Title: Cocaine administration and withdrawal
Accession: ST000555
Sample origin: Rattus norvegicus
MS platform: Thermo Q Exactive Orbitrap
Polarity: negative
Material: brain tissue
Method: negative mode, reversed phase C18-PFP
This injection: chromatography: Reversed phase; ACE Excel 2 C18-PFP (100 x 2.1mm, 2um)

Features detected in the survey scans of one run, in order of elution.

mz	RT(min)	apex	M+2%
822.8	6.01	7.3e3	-
906.3	6.01	7.0e3	-
796.4	6.01	6.4e3	-
651.7	6.01	6.4e3	-
613.4	6.01	5.9e3	-
916.3	6.01	2.8e4	-
664.9	6.01	2.0e4	-
852.6	6.01	1.8e4	-
782.3	6.01	1.7e4	-
836.8	6.01	1.3e4	-
868.6	6.01	1.2e4	-
638.8	6.01	1.1e4	-
962.1	6.01	9.1e3	-
825.5	6.01	7.6e3	-
165.1	6.01	5.4e3	-
363.5	6.01	5.2e3	-
956.9	6.02	2.9e4	-
846.7	6.02	2.5e4	-
869.4	6.02	1.7e4	-
909.0	6.02	1.4e4	-
782.8	6.02	1.2e4	-
929.3	6.02	1.2e4	-
939.4	6.02	1.1e4	-
865.3	6.02	1.1e4	-
675.8	6.02	1.1e4	-
604.9	6.02	7.0e3	-
601.6	6.02	6.9e3	-
261.2	6.02	6.8e3	-
386.1	6.02	5.9e3	-
826.7	6.03	1.6e4	-
967.9	6.03	1.4e4	-
987.5	6.03	7.5e3	-
765.2	6.03	5.5e3	-
828.5	6.03	5.0e3	-
994.8	6.03	1.3e4	-
960.5	6.03	1.2e4	-
327.4	6.03	1.0e4	-
343.4	6.03	9.5e3	-
844.4	6.03	8.5e3	-
705.0	6.03	8.1e3	-
710.5	6.03	6.9e3	-
563.7	6.03	5.4e3	-
760.6	6.04	2.5e4	-
789.6	6.04	1.8e4	-
870.8	6.04	1.8e4	-
919.1	6.04	1.4e4	-
731.6	6.04	1.2e4	-
730.6	6.04	8.8e3	-
740.6	6.04	8.5e3	-
854.0	6.04	8.2e3	-
602.9	6.04	7.4e3	-
395.7	6.04	7.3e3	-
335.4	6.04	5.3e3	-
243.1	6.04	5.0e3	-
495.3	6.04	4.9e3	-
980.0	6.05	3.0e4	-
325.4	6.05	2.9e4	-
808.6	6.05	1.6e4	-
894.1	6.05	1.3e4	-
994.0	6.05	1.2e4	-
475.5	6.05	9.9e3	-
624.0	6.05	9.6e3	-
824.7	6.05	9.6e3	-
821.2	6.05	7.7e3	-
741.6	6.05	7.4e3	-
679.7	6.05	7.3e3	-
804.0	6.05	7.0e3	-
578.6	6.05	6.8e3	-
739.5	6.05	6.1e3	-
706.6	6.05	5.1e3	-
885.6	6.06	3.4e4	-
329.3	6.06	2.5e4	-
884.1	6.06	2.4e4	-
837.5	6.06	1.9e4	-
910.1	6.06	1.9e4	-
952.3	6.06	1.7e4	-
402.7	6.06	1.6e4	-
971.8	6.06	1.2e4	-
970.9	6.06	1.1e4	-
933.1	6.06	1.1e4	-
953.6	6.06	9.7e3	-
893.1	6.06	8.4e3	-
357.3	6.06	8.2e3	-
797.3	6.06	7.7e3	-
676.8	6.06	7.4e3	-
983.9	6.06	7.2e3	-
743.1	6.06	7.2e3	-
653.2	6.06	6.7e3	-
969.9	6.06	6.4e3	-
775.7	6.06	6.3e3	-
215.2	6.06	6.2e3	-
449.5	6.06	5.8e3	-
819.8	6.06	5.8e3	-
135.0	6.06	5.6e3	-
431.4	6.06	5.6e3	-
403.4	6.07	3.2e4	-
812.7	6.07	2.0e4	-
934.2	6.07	1.4e4	-
689.8	6.07	1.4e4	-
950.5	6.07	9.9e3	-
918.1	6.07	9.6e3	-
975.3	6.07	9.4e3	-
600.5	6.07	8.3e3	-
684.6	6.07	8.2e3	-
374.5	6.07	7.3e3	-
379.3	6.07	6.9e3	-
583.4	6.07	5.2e3	-
733.7	6.07	5.0e3	-
894.4	6.07	2.7e4	-
957.4	6.07	2.1e4	-
942.0	6.07	1.4e4	-
807.5	6.07	1.4e4	-
968.3	6.07	1.1e4	-
797.8	6.07	8.4e3	-
772.2	6.07	8.4e3	-
921.0	6.07	7.3e3	-
792.7	6.07	7.1e3	-
746.3	6.07	7.1e3	-
341.2	6.07	6.4e3	-
406.4	6.07	5.8e3	-
707.6	6.07	5.2e3	-
527.5	6.07	5.1e3	-
879.4	6.08	1.4e4	-
846.3	6.08	1.4e4	-
946.8	6.08	9.2e3	-
715.8	6.08	8.3e3	-
694.5	6.08	8.3e3	-
522.9	6.08	7.6e3	-
839.7	6.08	7.6e3	-
423.3	6.08	7.1e3	-
962.2	6.08	6.4e3	-
401.2	6.08	5.0e3	-
662.7	6.09	2.1e4	-
954.6	6.09	1.7e4	-
961.9	6.09	1.1e4	-
267.3	6.09	1.0e4	-
997.0	6.09	8.2e3	-
823.9	6.09	7.7e3	-
389.3	6.09	7.3e3	-
472.5	6.09	7.1e3	-
616.7	6.09	5.1e3	-
536.6	6.09	3.4e4	-
954.2	6.09	2.3e4	-
716.6	6.09	1.4e4	-
185.0	6.09	1.2e4	-
691.3	6.09	1.1e4	-
720.7	6.09	7.0e3	-
742.5	6.09	6.8e3	-
793.7	6.09	6.8e3	-
654.4	6.09	6.4e3	-
785.3	6.09	5.1e3	-
593.0	6.09	5.1e3	-
915.3	6.10	2.9e4	-
913.0	6.10	1.6e4	-
623.8	6.10	1.4e4	-
931.2	6.10	1.3e4	-
856.8	6.10	1.3e4	-
787.9	6.10	9.7e3	-
352.5	6.10	9.0e3	-
781.9	6.10	6.8e3	-
843.5	6.10	6.8e3	-
738.4	6.10	6.4e3	-
799.3	6.10	6.1e3	-
324.6	6.10	6.0e3	-
853.6	6.10	6.0e3	-
704.5	6.10	5.0e3	-
956.5	6.11	3.2e4	-
688.7	6.11	1.8e4	-
916.9	6.11	1.6e4	-
935.7	6.11	1.4e4	-
227.3	6.11	1.2e4	-
949.9	6.11	1.0e4	-
373.3	6.11	1.0e4	-
533.6	6.11	9.3e3	-
971.2	6.11	7.7e3	-
425.4	6.11	7.4e3	-
618.6	6.11	6.6e3	-
681.8	6.11	6.1e3	-
669.6	6.11	5.9e3	-
757.6	6.11	5.1e3	-
770.4	6.11	4.9e3	-
960.0	6.12	1.9e4	-
931.9	6.12	1.6e4	-
537.6	6.12	1.6e4	-
940.0	6.12	1.2e4	-
907.9	6.12	1.1e4	-
684.5	6.12	8.3e3	-
823.5	6.12	7.6e3	-
998.2	6.12	5.8e3	-
857.5	6.13	3.1e4	-
866.4	6.13	2.0e4	-
913.3	6.13	1.6e4	-
944.3	6.13	1.6e4	-
932.7	6.13	1.6e4	-
465.5	6.13	1.1e4	-
856.0	6.13	9.9e3	-
297.3	6.13	8.0e3	-
700.7	6.13	7.7e3	-
763.9	6.13	6.6e3	-
976.5	6.13	6.3e3	-
